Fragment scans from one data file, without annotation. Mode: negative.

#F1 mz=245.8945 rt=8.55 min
strong (>30%): 243.8991 245.8946

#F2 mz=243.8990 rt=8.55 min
strong (>30%): 61.9879 243.8994 197.9066

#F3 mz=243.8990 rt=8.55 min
strong (>30%): 61.9879 243.8993 197.9064

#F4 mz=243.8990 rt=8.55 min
strong (>30%): 61.9879 243.8992 197.9064

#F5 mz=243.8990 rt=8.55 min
strong (>30%): 61.9880 243.8992 197.9064

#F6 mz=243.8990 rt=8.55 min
strong (>30%): 61.9880 243.8993 197.9064

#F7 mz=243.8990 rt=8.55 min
strong (>30%): 61.9880 243.8992 197.9063

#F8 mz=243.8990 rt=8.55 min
strong (>30%): 61.9879 243.8992 197.9064

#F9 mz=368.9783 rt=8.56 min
strong (>30%): 368.9786
medium (5-30%): 348.9722 192.9891
weak (<5%): 282.9807 168.9892 108.9906 118.9925 304.9821 202.9935

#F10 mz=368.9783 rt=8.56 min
strong (>30%): 368.9785
medium (5-30%): 348.9723 192.9891 282.9806
weak (<5%): 168.9892 118.9925 108.9907 202.9936 304.9824

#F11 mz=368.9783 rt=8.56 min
strong (>30%): 368.9785
medium (5-30%): 255.2329 131.0714 348.9728
weak (<5%): 282.9807

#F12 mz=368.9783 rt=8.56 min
strong (>30%): 368.9782
medium (5-30%): 348.9720 192.9888 282.9808
weak (<5%): 168.9888 118.9922

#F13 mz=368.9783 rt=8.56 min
strong (>30%): 368.9785
medium (5-30%): 348.9722 192.9891 282.9807
weak (<5%): 168.9893 118.9925 108.9906 304.9828 202.9935

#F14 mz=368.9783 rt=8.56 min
strong (>30%): 368.9785
medium (5-30%): 348.9723
weak (<5%): 282.9807 168.9892 255.2328 192.9893

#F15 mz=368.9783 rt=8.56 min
strong (>30%): 368.9784
medium (5-30%): 348.9726 192.9890 282.9805

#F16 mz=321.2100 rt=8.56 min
strong (>30%): 321.2101

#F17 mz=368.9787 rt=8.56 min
strong (>30%): 368.9790
medium (5-30%): 348.9729 192.9896 282.9811
weak (<5%): 168.9896 118.9926

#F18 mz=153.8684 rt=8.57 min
strong (>30%): 153.8688
medium (5-30%): 61.9879
weak (<5%): 103.9765 121.8968

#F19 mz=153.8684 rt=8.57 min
strong (>30%): 153.8685
medium (5-30%): 61.9879
weak (<5%): 121.8968

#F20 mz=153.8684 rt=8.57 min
strong (>30%): 153.8687
medium (5-30%): 121.8969 61.9879

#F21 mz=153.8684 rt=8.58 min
strong (>30%): 153.8684

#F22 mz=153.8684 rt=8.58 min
strong (>30%): 153.8686
medium (5-30%): 61.9880
weak (<5%): 103.9765 121.8968

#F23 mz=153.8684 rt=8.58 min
strong (>30%): 153.8686
weak (<5%): 61.9879 121.8969

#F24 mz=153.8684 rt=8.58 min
strong (>30%): 153.8688
medium (5-30%): 121.8969
weak (<5%): 61.9879

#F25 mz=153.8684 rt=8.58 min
strong (>30%): 153.8687
weak (<5%): 61.9879 121.8968

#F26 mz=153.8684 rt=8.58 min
strong (>30%): 153.8686
medium (5-30%): 61.9880
weak (<5%): 103.9765 121.8968

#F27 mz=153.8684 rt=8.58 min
strong (>30%): 153.8687
medium (5-30%): 121.8968 61.9879

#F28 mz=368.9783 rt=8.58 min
strong (>30%): 368.9784
medium (5-30%): 366.9832

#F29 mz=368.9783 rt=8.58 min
strong (>30%): 368.9786
medium (5-30%): 348.9721 192.9890 282.9806
weak (<5%): 168.9890 108.9905 118.9923 202.9933 304.9821

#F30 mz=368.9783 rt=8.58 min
strong (>30%): 368.9785
medium (5-30%): 348.9722 192.9892 282.9810
weak (<5%): 168.9893 108.9907 118.9925 304.9819 202.9935
